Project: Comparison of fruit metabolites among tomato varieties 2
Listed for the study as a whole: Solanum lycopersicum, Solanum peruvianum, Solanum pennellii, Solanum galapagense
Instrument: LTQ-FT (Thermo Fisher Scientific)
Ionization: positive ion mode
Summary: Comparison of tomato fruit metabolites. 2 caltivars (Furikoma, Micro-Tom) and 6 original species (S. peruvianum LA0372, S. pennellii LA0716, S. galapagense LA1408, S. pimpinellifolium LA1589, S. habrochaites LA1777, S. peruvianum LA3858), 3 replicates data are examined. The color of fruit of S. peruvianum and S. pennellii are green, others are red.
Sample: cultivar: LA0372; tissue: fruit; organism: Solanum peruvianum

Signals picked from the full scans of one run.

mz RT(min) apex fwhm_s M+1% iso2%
539.249 23.73 1.9e4 7 - -
1272.873 23.73 1.8e4 18 127 -
505.352 23.73 1.0e4 20 - -
812.420 23.73 9.1e3 34 - -
1091.608 23.76 5.4e4 9 - -
1091.178 23.76 4.3e4 13 - -
1091.465 23.76 3.7e4 16 - -
1103.703 23.76 1.1e4 13 - -
553.338 23.76 9.9e3 20 - -
540.603 23.76 8.3e3 46 - -
391.284 23.76 7.1e3 15 - -
300.123 23.78 6.4e4 9 - -
1272.707 23.78 1.4e4 14 172 -
308.001 23.78 1.1e4 39 - -
539.358 23.84 1.4e4 39 - -
810.881 23.84 8.3e3 15 - -
537.343 23.87 1.4e4 40 - -
677.282 23.90 4.9e4 6 - -
810.898 23.90 1.5e4 13 - -
239.212 23.90 1.3e4 17 - -
617.318 23.90 1.1e4 12 - -
810.937 23.90 8.4e3 51 - -
378.039 23.93 2.0e4 12 25 -
1254.310 23.93 6.8e3 12 - -
1253.699 23.96 6.0e4 15 - -
609.298 23.96 9.1e3 34 - -
377.042 24.00 5.5e4 21 - -
1074.457 24.00 4.0e4 14 - -
1075.173 24.00 3.4e4 17 - -
249.206 24.00 3.4e4 30 - -
1254.366 24.00 2.7e4 15 - -
1253.195 24.00 2.6e4 12 190 -
590.390 24.00 1.0e4 69 - -
610.212 24.00 9.5e3 26 - -
1074.743 24.03 5.9e4 14 - -
1074.887 24.03 5.8e4 14 - -
1075.030 24.03 4.8e4 14 - -
1254.033 24.03 4.7e4 12 - -
208.097 24.03 3.9e4 8 - -
1074.315 24.03 2.1e4 12 84 -
